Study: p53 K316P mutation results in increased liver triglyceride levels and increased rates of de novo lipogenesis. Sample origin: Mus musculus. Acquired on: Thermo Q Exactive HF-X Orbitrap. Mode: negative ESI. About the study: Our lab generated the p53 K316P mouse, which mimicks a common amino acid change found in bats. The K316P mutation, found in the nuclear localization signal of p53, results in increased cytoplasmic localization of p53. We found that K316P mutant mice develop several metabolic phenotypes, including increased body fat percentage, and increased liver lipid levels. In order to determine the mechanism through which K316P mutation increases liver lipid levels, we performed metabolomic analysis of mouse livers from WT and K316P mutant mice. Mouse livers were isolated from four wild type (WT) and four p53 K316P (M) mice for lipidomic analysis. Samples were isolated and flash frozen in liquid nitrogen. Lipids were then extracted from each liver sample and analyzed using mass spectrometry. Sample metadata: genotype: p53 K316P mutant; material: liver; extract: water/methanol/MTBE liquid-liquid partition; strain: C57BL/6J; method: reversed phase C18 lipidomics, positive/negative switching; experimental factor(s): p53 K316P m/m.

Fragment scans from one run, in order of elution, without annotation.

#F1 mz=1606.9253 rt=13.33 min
#peak_mz, Relative intensity
141.093, 97
145.417, 122
148.164, 129
152.995, 182
164.044, 99
213.205, 108
235.729, 94
279.233, 999
280.236, 161
302.242, 268
712.108, 130
785.657, 145
1447.944, 122
1470.952, 141

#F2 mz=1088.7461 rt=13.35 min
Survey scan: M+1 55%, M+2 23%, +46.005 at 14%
#peak_mz, Relative intensity
101.071, 213
143.117, 388
155.081, 623
186.125, 431
197.128, 999
256.203, 420
260.762, 215
268.168, 237
382.425, 200
508.353, 412
708.962, 292
893.632, 506
950.761, 284
1088.733, 422

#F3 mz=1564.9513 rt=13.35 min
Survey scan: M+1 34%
#peak_mz, Relative intensity
152.995, 251
158.988, 65
279.233, 999
280.237, 184
298.322, 72
302.244, 115
305.246, 155
342.737, 70
415.223, 77
711.023, 111
853.428, 85
1026.931, 75
1082.789, 66
1496.964, 100

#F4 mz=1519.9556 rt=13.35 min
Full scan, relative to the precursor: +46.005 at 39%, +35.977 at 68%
#peak_mz, Relative intensity
126.736, 72
152.995, 286
214.451, 89
279.233, 999
281.248, 288
394.036, 77
396.118, 77
415.226, 134
535.261, 73
710.518, 121
901.436, 98
1374.759, 82

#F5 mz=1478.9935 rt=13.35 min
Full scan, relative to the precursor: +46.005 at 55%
#peak_mz, Relative intensity
133.881, 172
152.995, 657
161.098, 170
279.233, 999
280.236, 930
281.239, 265
282.241, 183
302.241, 301
305.248, 221
416.231, 223
524.844, 150
630.241, 172
710.428, 233
713.178, 175

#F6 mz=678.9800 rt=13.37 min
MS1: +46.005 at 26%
#peak_mz, Relative intensity
61.005, 61
61.008, 48
166.992, 999
314.987, 142
335.202, 44
678.978, 117

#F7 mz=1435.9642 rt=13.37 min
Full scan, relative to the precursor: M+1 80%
#peak_mz, Relative intensity
152.995, 374
253.217, 39
267.234, 240
279.233, 999
403.226, 55
415.225, 193
433.238, 80
756.709, 40

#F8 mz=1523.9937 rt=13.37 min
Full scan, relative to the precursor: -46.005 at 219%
#peak_mz, Relative intensity
121.327, 48
126.555, 48
152.995, 411
177.772, 51
183.669, 59
279.233, 999
280.235, 62
307.265, 159
327.231, 70
415.226, 179
433.236, 73
710.835, 74

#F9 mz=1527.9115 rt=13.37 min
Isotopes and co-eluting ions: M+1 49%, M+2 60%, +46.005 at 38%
#peak_mz, Relative intensity
126.142, 73
126.799, 69
152.995, 245
189.473, 73
191.214, 71
279.233, 999
289.118, 76
415.228, 99
463.554, 78
633.812, 76
710.799, 131
853.430, 101
1469.918, 157

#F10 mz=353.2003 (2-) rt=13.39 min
#peak_mz, Relative intensity
60.754, 34
79.956, 24
96.959, 360
98.425, 20
99.687, 20
122.974, 29
152.130, 20
163.955, 22
216.463, 74
216.489, 42
266.987, 44
312.990, 33
332.981, 37
353.201, 999

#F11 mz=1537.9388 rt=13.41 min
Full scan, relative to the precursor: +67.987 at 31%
#peak_mz, Relative intensity
152.995, 170
199.112, 20
215.073, 151
254.944, 35
279.233, 999
310.972, 21
401.147, 28
415.226, 112
584.472, 21
849.547, 25
853.441, 131
1469.928, 117

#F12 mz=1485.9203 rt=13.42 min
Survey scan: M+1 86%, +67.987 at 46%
#peak_mz, Relative intensity
152.995, 176
179.820, 38
225.129, 29
279.233, 999
280.236, 36
299.733, 32
415.228, 158
869.409, 87
906.772, 36
1227.499, 34
1485.910, 67

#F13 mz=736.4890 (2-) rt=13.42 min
#peak_mz, Relative intensity
152.996, 113
246.601, 28
279.233, 999
280.236, 104
281.249, 26
301.206, 26
305.249, 284
306.248, 23
316.094, 25
415.226, 75
579.465, 26

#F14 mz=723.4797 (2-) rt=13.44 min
#peak_mz, Relative intensity
152.995, 102
279.233, 999
280.237, 84
415.226, 69

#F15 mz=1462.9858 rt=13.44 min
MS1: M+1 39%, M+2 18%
#peak_mz, Relative intensity
152.995, 440
279.233, 999
280.236, 210
293.249, 234
302.234, 152
415.226, 192
433.234, 95
456.045, 96
1218.563, 89
1270.599, 89
1347.493, 77

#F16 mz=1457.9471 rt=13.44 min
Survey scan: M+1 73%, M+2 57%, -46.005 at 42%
#peak_mz, Relative intensity
152.995, 245
267.234, 254
279.233, 999
562.405, 71
709.801, 134
1457.951, 108

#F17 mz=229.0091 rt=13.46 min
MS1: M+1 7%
#peak_mz, Relative intensity
229.009, 999

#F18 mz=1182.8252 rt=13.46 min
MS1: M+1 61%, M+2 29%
#peak_mz, Relative intensity
197.130, 413
217.934, 999
351.178, 287
561.347, 353
659.237, 309
928.685, 317

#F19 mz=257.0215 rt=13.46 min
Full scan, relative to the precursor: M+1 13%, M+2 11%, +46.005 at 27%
#peak_mz, Relative intensity
61.000, 137
61.003, 121
190.991, 69
198.841, 75
209.003, 107
213.014, 979
216.989, 246
217.009, 88
219.844, 489
220.846, 212
221.842, 999
228.989, 113
236.997, 178
239.163, 78

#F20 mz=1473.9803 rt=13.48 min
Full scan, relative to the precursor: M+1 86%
#peak_mz, Relative intensity
152.995, 422
279.233, 999
280.237, 67
281.248, 145
303.232, 59
305.249, 95
415.226, 195
417.241, 23
433.237, 82
695.464, 27
697.486, 28
719.463, 26

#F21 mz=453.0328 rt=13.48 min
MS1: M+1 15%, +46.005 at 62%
#peak_mz, Relative intensity
61.006, 109
61.010, 50
62.963, 54
92.995, 62
119.001, 48
119.990, 48
120.989, 46
143.010, 274
190.957, 50
213.014, 574
239.011, 63
392.992, 60
413.427, 53
453.034, 999

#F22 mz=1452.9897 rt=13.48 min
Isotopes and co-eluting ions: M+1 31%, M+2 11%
#peak_mz, Relative intensity
152.995, 565
153.999, 51
155.000, 63
279.233, 999
280.236, 774
281.243, 299
282.252, 142
415.228, 146
416.229, 167
417.232, 81
433.237, 67
434.239, 53
698.478, 49
699.490, 53

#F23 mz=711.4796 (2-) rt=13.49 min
#peak_mz, Relative intensity
152.995, 205
253.217, 490
253.246, 31
254.222, 34
279.233, 999
280.237, 100
281.248, 534
282.252, 48
389.209, 34
415.226, 76
483.005, 25
486.985, 24
550.979, 32
552.963, 24

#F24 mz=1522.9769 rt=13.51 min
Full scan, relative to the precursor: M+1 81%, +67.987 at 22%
#peak_mz, Relative intensity
126.182, 117
152.995, 434
168.552, 133
279.233, 999
280.236, 304
281.245, 215
302.234, 436
304.892, 163
397.616, 136
708.490, 219
738.488, 163
741.909, 145
1257.775, 158
1522.991, 128

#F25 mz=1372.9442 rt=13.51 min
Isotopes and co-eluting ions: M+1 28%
#peak_mz, Relative intensity
152.995, 999
227.201, 540
253.218, 932
254.221, 549
255.235, 370
279.234, 847
281.249, 438
302.187, 713
563.902, 315
708.430, 435
1308.321, 324

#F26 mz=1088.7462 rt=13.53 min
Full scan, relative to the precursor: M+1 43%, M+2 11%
#peak_mz, Relative intensity
109.010, 254
143.118, 825
155.082, 872
186.124, 495
197.129, 999
224.124, 271
256.202, 595
493.043, 277
508.346, 372
711.024, 400
735.461, 293
893.629, 417
953.574, 305
1088.742, 351

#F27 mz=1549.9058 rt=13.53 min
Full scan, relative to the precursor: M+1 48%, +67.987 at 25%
#peak_mz, Relative intensity
124.158, 273
125.103, 287
152.995, 303
279.232, 829
280.234, 327
281.247, 334
304.891, 999
360.918, 729
537.729, 272
623.145, 854
710.845, 448
713.930, 263

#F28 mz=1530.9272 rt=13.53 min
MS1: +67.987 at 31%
#peak_mz, Relative intensity
142.558, 109
152.995, 261
279.233, 999
280.236, 277
281.245, 174
289.176, 112
415.222, 116
711.213, 149
711.337, 117
772.500, 142
1472.943, 184

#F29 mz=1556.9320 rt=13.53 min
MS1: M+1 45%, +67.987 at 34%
#peak_mz, Relative intensity
114.497, 96
152.995, 186
157.218, 102
233.430, 96
239.531, 100
279.233, 999
280.237, 158
281.249, 203
407.591, 97
415.228, 111
433.802, 90
711.300, 115
923.471, 119
1181.636, 97

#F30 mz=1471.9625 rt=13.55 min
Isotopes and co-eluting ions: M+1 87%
#peak_mz, Relative intensity
152.995, 228
254.944, 35
279.233, 999
281.213, 20
281.248, 227
302.238, 24
415.226, 124
853.449, 61
855.462, 58
1471.968, 127

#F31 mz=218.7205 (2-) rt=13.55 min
#peak_mz, Relative intensity
51.208, 159
61.001, 470
92.873, 160
132.990, 369
147.007, 181
154.992, 301
170.987, 379
178.992, 606
190.992, 271
198.981, 999
198.999, 551

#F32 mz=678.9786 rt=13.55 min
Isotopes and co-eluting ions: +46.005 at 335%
#peak_mz, Relative intensity
60.003, 35
61.006, 35
61.010, 72
95.112, 33
166.992, 999
179.186, 35
217.186, 38
227.127, 37
275.975, 33
314.984, 189
409.300, 36

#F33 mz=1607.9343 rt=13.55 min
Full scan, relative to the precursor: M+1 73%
#peak_mz, Relative intensity
111.707, 117
148.415, 113
150.824, 106
173.173, 105
279.232, 999
281.248, 269
302.243, 280
319.681, 136
712.049, 140

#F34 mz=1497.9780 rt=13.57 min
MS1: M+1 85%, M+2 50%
#peak_mz, Relative intensity
152.995, 250
254.944, 32
279.233, 999
281.248, 25
305.247, 21
307.264, 196
415.226, 130
591.208, 29
853.448, 68
881.474, 60
1497.983, 99

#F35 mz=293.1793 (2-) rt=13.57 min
#peak_mz, Relative intensity
61.009, 10
92.995, 13
96.959, 508
136.088, 15
192.115, 16
193.159, 64
229.029, 28
249.186, 24
252.989, 17
272.995, 22
293.179, 999
302.187, 13

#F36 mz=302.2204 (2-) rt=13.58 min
#peak_mz, Relative intensity
59.274, 249
60.714, 364
109.701, 229
141.502, 238
217.151, 999
217.177, 246
256.023, 303
257.021, 473

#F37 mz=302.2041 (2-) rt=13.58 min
#peak_mz, Relative intensity
60.715, 442
73.481, 372
75.548, 396
77.073, 388
82.789, 397
87.192, 390
90.904, 349
95.011, 383
95.274, 367
134.743, 365
144.104, 419
217.134, 999
257.021, 776
310.431, 399

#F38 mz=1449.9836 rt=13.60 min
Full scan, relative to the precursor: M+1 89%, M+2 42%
#peak_mz, Relative intensity
152.995, 340
279.233, 999
281.249, 184
415.227, 203
417.243, 22
433.235, 68
695.471, 57
697.484, 63
709.516, 21

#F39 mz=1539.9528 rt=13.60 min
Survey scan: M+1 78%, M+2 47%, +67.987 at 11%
#peak_mz, Relative intensity
152.995, 220
214.952, 22
254.945, 36
279.233, 999
281.249, 247
310.972, 22
415.227, 93
591.210, 23
710.350, 37
853.438, 78
855.456, 62
895.889, 22
1393.886, 22
1471.967, 128

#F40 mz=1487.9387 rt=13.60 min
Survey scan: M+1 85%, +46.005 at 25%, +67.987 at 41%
#peak_mz, Relative intensity
152.995, 225
181.932, 30
215.079, 190
270.918, 36
279.233, 999
281.248, 227
324.229, 26
415.122, 25
415.226, 172
492.858, 30
553.687, 34
591.720, 27
677.193, 30
1487.917, 58

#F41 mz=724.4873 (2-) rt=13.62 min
#peak_mz, Relative intensity
152.995, 141
279.233, 999
280.236, 90
281.214, 20
281.249, 355
282.252, 33
415.225, 70

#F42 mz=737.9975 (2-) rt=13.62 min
#peak_mz, Relative intensity
152.995, 189
279.233, 999
280.236, 143
281.248, 127
282.252, 38
305.248, 97
307.264, 297
308.268, 53
415.223, 92
710.749, 28

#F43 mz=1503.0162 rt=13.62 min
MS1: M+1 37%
#peak_mz, Relative intensity
152.995, 519
279.233, 999
280.236, 279
281.247, 34
302.240, 51
305.249, 220
306.251, 48
307.265, 260
308.268, 83
415.224, 182
416.233, 71
433.234, 40
697.982, 32
724.509, 44

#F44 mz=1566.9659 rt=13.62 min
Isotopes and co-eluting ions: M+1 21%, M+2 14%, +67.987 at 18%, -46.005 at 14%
#peak_mz, Relative intensity
148.647, 82
152.995, 278
205.615, 77
217.028, 265
225.981, 72
279.233, 999
280.236, 176
281.249, 85
305.248, 82
307.264, 188
324.473, 71
415.221, 104
1406.402, 79
1498.982, 155

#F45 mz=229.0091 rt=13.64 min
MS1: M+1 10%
#peak_mz, Relative intensity
229.009, 999

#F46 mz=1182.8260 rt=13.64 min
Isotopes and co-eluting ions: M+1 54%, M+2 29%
#peak_mz, Relative intensity
143.117, 563
197.129, 999
482.811, 601
707.287, 618
709.468, 728

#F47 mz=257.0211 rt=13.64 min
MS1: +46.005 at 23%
#peak_mz, Relative intensity
79.890, 57
124.919, 55
131.159, 73
158.847, 73
190.992, 72
213.014, 999
216.990, 296
217.928, 192
219.845, 193
221.842, 375
228.990, 175
231.023, 67
236.996, 172

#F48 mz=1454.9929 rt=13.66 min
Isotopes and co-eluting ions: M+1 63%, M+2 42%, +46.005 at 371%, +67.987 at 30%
#peak_mz, Relative intensity
101.065, 225
109.117, 188
152.995, 654
279.234, 999
280.237, 890
281.244, 504
282.252, 333
334.670, 217
1295.800, 230
1433.268, 244

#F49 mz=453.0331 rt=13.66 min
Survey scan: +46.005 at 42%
#peak_mz, Relative intensity
61.002, 100
143.010, 236
153.197, 45
213.014, 511
239.010, 62
304.063, 53
373.003, 70
453.035, 999

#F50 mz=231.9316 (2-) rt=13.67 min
#peak_mz, Relative intensity
61.005, 170
61.008, 199
84.937, 165
99.925, 999
100.933, 334
115.920, 651
116.927, 733
129.936, 327
142.944, 322
143.952, 585
144.922, 271
175.941, 895
186.933, 379
187.941, 579

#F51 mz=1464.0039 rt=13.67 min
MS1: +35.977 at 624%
#peak_mz, Relative intensity
152.995, 376
245.990, 63
264.909, 73
279.233, 999
281.245, 82
295.265, 119
318.855, 78
415.226, 212
477.257, 66

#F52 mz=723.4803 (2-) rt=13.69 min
#peak_mz, Relative intensity
152.995, 128
279.233, 999
280.236, 95
281.250, 29
283.266, 32
302.280, 22
345.853, 21
415.226, 72
472.777, 21
709.031, 33
862.145, 21
950.559, 20

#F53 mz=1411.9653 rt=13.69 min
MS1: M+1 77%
#peak_mz, Relative intensity
135.114, 153
152.995, 476
241.218, 567
253.218, 202
279.234, 999
281.249, 219
302.242, 415
710.844, 277
852.971, 160

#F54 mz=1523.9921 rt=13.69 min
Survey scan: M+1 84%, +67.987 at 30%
#peak_mz, Relative intensity
152.996, 323
279.232, 999
305.250, 333
307.265, 232
710.862, 138
719.475, 119
1524.002, 138

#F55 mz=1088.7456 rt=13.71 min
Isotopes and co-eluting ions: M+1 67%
#peak_mz, Relative intensity
84.946, 213
106.084, 269
143.118, 645
144.103, 307
155.082, 608
157.134, 440
186.124, 474
197.129, 999
282.183, 441
293.757, 235
440.836, 248
508.352, 306
893.620, 383
996.832, 256

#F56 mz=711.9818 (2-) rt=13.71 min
#peak_mz, Relative intensity
148.764, 35
152.995, 203
216.660, 140
245.674, 33
253.217, 298
255.233, 175
277.214, 41
279.233, 999
280.237, 174
281.249, 408
282.252, 52
295.838, 39
319.634, 34
415.227, 75

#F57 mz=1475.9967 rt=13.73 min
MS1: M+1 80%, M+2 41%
#peak_mz, Relative intensity
152.995, 380
279.233, 999
280.237, 29
281.249, 142
302.189, 38
305.248, 52
307.265, 119
415.225, 211
417.242, 27
433.237, 77
695.463, 57
697.482, 26
723.495, 40

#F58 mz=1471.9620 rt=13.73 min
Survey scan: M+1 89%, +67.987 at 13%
#peak_mz, Relative intensity
152.995, 220
254.945, 50
279.233, 999
280.236, 41
281.249, 205
310.972, 22
415.226, 112
853.440, 58
855.457, 58
1471.963, 107

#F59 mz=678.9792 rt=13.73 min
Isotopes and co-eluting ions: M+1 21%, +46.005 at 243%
#peak_mz, Relative intensity
166.992, 999
181.814, 51
195.244, 44
269.124, 42
314.986, 194
439.487, 42
678.976, 103

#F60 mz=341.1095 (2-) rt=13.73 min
#peak_mz, Relative intensity
59.013, 582
61.004, 62
71.013, 409
89.023, 999
101.023, 249
113.023, 226
119.034, 382
161.044, 82
179.055, 183
216.989, 93
236.997, 69
300.989, 80
320.997, 130
341.109, 137
